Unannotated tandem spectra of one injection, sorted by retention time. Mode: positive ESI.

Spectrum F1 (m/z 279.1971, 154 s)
Vs, above 70% of base peak at m/z 120.081.
S, 30-70% at m/z 103.054.
M, 10-30% at m/z 166.087 / 132.100 / 121.084.
W, below 10% at m/z 277.112 / 245.229 / 233.165 / 232.127 / 231.111 / 139.109 / 107.050 / 105.067 / 96.065.

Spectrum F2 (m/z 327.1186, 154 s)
Vs, above 70% of base peak at m/z 175.038.
S, 30-70% at m/z 325.194 / 325.170 / 285.278 / 217.051 / 205.047 / 177.055 / 147.045 / 123.041.
M, 10-30% at m/z 325.146 / 309.072 / 308.158 / 194.206 / 176.041.

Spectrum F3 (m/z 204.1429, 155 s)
Vs, above 70% of base peak at m/z 158.118.
M, 10-30% at m/z 159.121 / 143.107.
W, below 10% at m/z 202.182 / 188.070 / 186.112 / 165.091 / 144.108 / 133.105 / 132.102 / 128.058 / 123.079 / 111.049 / 107.086.

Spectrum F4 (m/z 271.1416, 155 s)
Vs, above 70% of base peak at m/z 269.176 / 217.123.
S, 30-70% at m/z 264.105 / 254.148 / 235.092 / 211.107 / 197.124 / 169.066 / 165.073 / 165.045 / 159.039 / 152.074 / 110.062 / 109.104.

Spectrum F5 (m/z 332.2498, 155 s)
Vs, above 70% of base peak at m/z 173.128 / 149.060.
S, 30-70% at m/z 219.135 / 201.122 / 105.034.
M, 10-30% at m/z 315.130 / 150.063 / 130.064.
W, below 10% at m/z 326.210 / 295.151 / 231.124 / 231.067 / 148.028 / 112.088.

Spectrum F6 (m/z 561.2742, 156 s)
Vs, above 70% of base peak at m/z 387.132.
M, 10-30% at m/z 388.136 / 231.055 / 213.044 / 195.033.
W, below 10% at m/z 405.133 / 389.137 / 371.121 / 309.130 / 267.154 / 249.062 / 232.057 / 196.035 / 181.051.

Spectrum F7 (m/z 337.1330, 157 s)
Vs, above 70% of base peak at m/z 217.107.
M, 10-30% at m/z 321.141 / 261.130 / 173.079 / 111.043.
W, below 10% at m/z 323.180 / 318.215 / 250.117 / 216.079 / 199.094 / 197.110 / 155.071 / 115.061 / 113.059.

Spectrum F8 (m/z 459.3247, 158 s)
Vs, above 70% of base peak at m/z 133.086.
S, 30-70% at m/z 177.111.
M, 10-30% at m/z 415.252 / 371.227 / 265.166 / 221.140 / 134.089.
W, below 10% at m/z 327.204 / 309.187 / 283.176 / 223.150 / 222.140 / 219.126 / 178.114.

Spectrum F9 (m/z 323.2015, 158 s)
Vs, above 70% of base peak at m/z 217.108.
M, 10-30% at m/z 199.098 / 173.079 / 155.069.
W, below 10% at m/z 321.127 / 305.150 / 293.118 / 267.275 / 261.133 / 233.087 / 218.110 / 196.079 / 129.054 / 111.044.

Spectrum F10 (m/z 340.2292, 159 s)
Vs, above 70% of base peak at m/z 217.106.
S, 30-70% at m/z 321.142 / 163.076.
M, 10-30% at m/z 338.107 / 229.153 / 218.111 / 121.036 / 105.034.
W, below 10% at m/z 338.230 / 322.142 / 261.132 / 199.091 / 181.047 / 156.074.

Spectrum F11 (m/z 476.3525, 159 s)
Vs, above 70% of base peak at m/z 459.280.
M, 10-30% at m/z 460.281 / 267.156 / 265.161 / 133.085.
W, below 10% at m/z 415.255 / 399.656 / 320.105 / 309.194 / 297.148 / 279.141 / 221.137 / 211.074 / 177.111.

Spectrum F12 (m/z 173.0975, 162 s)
Vs, above 70% of base peak at m/z 155.070.
S, 30-70% at m/z 111.045.
M, 10-30% at m/z 101.060.
W, below 10% at m/z 157.042 / 156.071 / 137.058 / 131.034 / 129.054 / 128.058 / 127.110 / 127.075 / 117.036 / 115.046 / 113.053.

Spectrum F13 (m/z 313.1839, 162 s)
Vs, above 70% of base peak at m/z 149.060 / 120.081.
M, 10-30% at m/z 295.082 / 277.125 / 253.122 / 236.078 / 225.091 / 215.095 / 166.090 / 151.038 / 150.063 / 108.019 / 105.034 / 103.054.

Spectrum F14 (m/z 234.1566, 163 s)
Vs, above 70% of base peak at m/z 217.107.
S, 30-70% at m/z 173.081.
M, 10-30% at m/z 218.109 / 155.070 / 111.044.
W, below 10% at m/z 219.105 / 214.063 / 211.026 / 199.096 / 192.068 / 174.087 / 159.077 / 156.069 / 129.056.

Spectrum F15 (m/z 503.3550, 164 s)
Vs, above 70% of base peak at m/z 177.112 / 133.085.
M, 10-30% at m/z 459.278 / 309.190 / 265.163 / 221.138 / 175.096.
W, below 10% at m/z 460.286 / 415.252 / 283.176 / 223.155 / 222.139 / 178.117 / 131.070.

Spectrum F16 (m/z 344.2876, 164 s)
Vs, above 70% of base peak at m/z 163.075 / 105.034.
S, 30-70% at m/z 213.160 / 185.167 / 181.048.
M, 10-30% at m/z 325.091 / 245.187 / 199.184 / 145.044 / 132.058 / 106.039.
W, below 10% at m/z 241.090 / 208.162 / 115.052.

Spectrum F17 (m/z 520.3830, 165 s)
Vs, above 70% of base peak at m/z 503.306.
M, 10-30% at m/z 505.312 / 504.307 / 498.496 / 460.294 / 309.190 / 221.135 / 219.101 / 177.112 / 133.085.
W, below 10% at m/z 353.225 / 267.165 / 244.087 / 175.093.

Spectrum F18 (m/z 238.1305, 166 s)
Vs, above 70% of base peak at m/z 192.101 / 120.081.
M, 10-30% at m/z 166.085 / 103.054.
W, below 10% at m/z 236.078 / 219.102 / 194.108 / 193.106 / 177.089 / 167.089 / 163.074 / 121.083 / 104.060 / 91.057.

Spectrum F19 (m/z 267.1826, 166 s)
Vs, above 70% of base peak at m/z 265.141 / 265.107.
S, 30-70% at m/z 141.091.
M, 10-30% at m/z 231.135 / 212.090 / 205.123 / 203.042 / 191.072 / 183.096 / 167.073 / 150.982 / 119.091 / 119.058 / 107.050.

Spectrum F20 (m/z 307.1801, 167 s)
Vs, above 70% of base peak at m/z 181.047.
S, 30-70% at m/z 305.133 / 295.069 / 289.140 / 277.059 / 271.055 / 265.130 / 226.062 / 208.104 / 167.070 / 94.996.
M, 10-30% at m/z 229.109 / 124.047 / 93.068.

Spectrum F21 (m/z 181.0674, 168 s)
Vs, above 70% of base peak at m/z 153.054.
S, 30-70% at m/z 171.066 / 154.056 / 138.029 / 97.065.
M, 10-30% at m/z 173.051 / 133.047 / 125.058 / 123.008 / 117.034 / 111.042 / 110.037 / 108.019 / 95.011.

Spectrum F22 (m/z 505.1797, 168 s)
Vs, above 70% of base peak at m/z 181.046.
S, 30-70% at m/z 502.120 / 497.516 / 432.098 / 423.106 / 304.068 / 291.124 / 275.131 / 265.135 / 241.859 / 223.091 / 167.028 / 163.979 / 120.081.

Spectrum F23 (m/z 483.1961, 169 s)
Vs, above 70% of base peak at m/z 181.048.
M, 10-30% at m/z 343.102 / 325.092 / 283.080 / 231.065 / 207.069 / 200.063 / 199.060 / 182.055.
W, below 10% at m/z 239.089 / 169.049 / 155.064 / 153.054 / 137.060.

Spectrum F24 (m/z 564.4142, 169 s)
Vs, above 70% of base peak at m/z 547.331.
M, 10-30% at m/z 548.336 / 221.136 / 177.112 / 133.085.
W, below 10% at m/z 549.338 / 503.307 / 353.216 / 337.105 / 310.190 / 309.191 / 283.177 / 265.166 / 178.117.

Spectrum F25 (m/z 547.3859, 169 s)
Vs, above 70% of base peak at m/z 133.086.
S, 30-70% at m/z 177.111.
M, 10-30% at m/z 526.994 / 503.310 / 418.705 / 415.257 / 397.248 / 310.190 / 309.188 / 283.171 / 265.168 / 221.138 / 175.096 / 134.089.

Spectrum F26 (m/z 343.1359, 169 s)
Vs, above 70% of base peak at m/z 297.111 / 181.050 / 163.076.
S, 30-70% at m/z 298.117 / 105.033.
M, 10-30% at m/z 341.191 / 325.088 / 251.111 / 199.057 / 164.082 / 140.050 / 138.032 / 127.039 / 97.028.

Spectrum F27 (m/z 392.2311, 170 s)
Vs, above 70% of base peak at m/z 260.150.
S, 30-70% at m/z 160.059.
M, 10-30% at m/z 273.111 / 261.150 / 235.110 / 189.064 / 188.056 / 172.062.
W, below 10% at m/z 271.104 / 263.098 / 198.032 / 174.070 / 161.060 / 103.051.

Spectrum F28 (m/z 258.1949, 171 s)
Vs, above 70% of base peak at m/z 172.059 / 160.063.
S, 30-70% at m/z 250.104 / 240.156 / 226.109 / 222.124 / 212.087 / 207.137 / 195.105 / 188.060 / 182.058 / 145.050 / 140.054 / 111.136.

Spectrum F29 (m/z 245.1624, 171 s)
Vs, above 70% of base peak at m/z 171.102.
S, 30-70% at m/z 189.110 / 125.095.
M, 10-30% at m/z 227.126 / 211.134 / 183.100 / 153.090 / 135.080 / 107.084 / 97.103.
W, below 10% at m/z 235.031 / 185.084 / 124.080 / 115.074.

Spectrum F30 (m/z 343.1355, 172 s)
Vs, above 70% of base peak at m/z 163.075.
S, 30-70% at m/z 181.049 / 105.033.
M, 10-30% at m/z 341.196 / 326.095 / 325.093 / 284.154 / 251.127 / 189.133 / 155.072 / 140.048 / 125.056 / 109.067 / 106.037.

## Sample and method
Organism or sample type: Homo sapiens
MS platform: maXis
Sample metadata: material: skin swab
Study: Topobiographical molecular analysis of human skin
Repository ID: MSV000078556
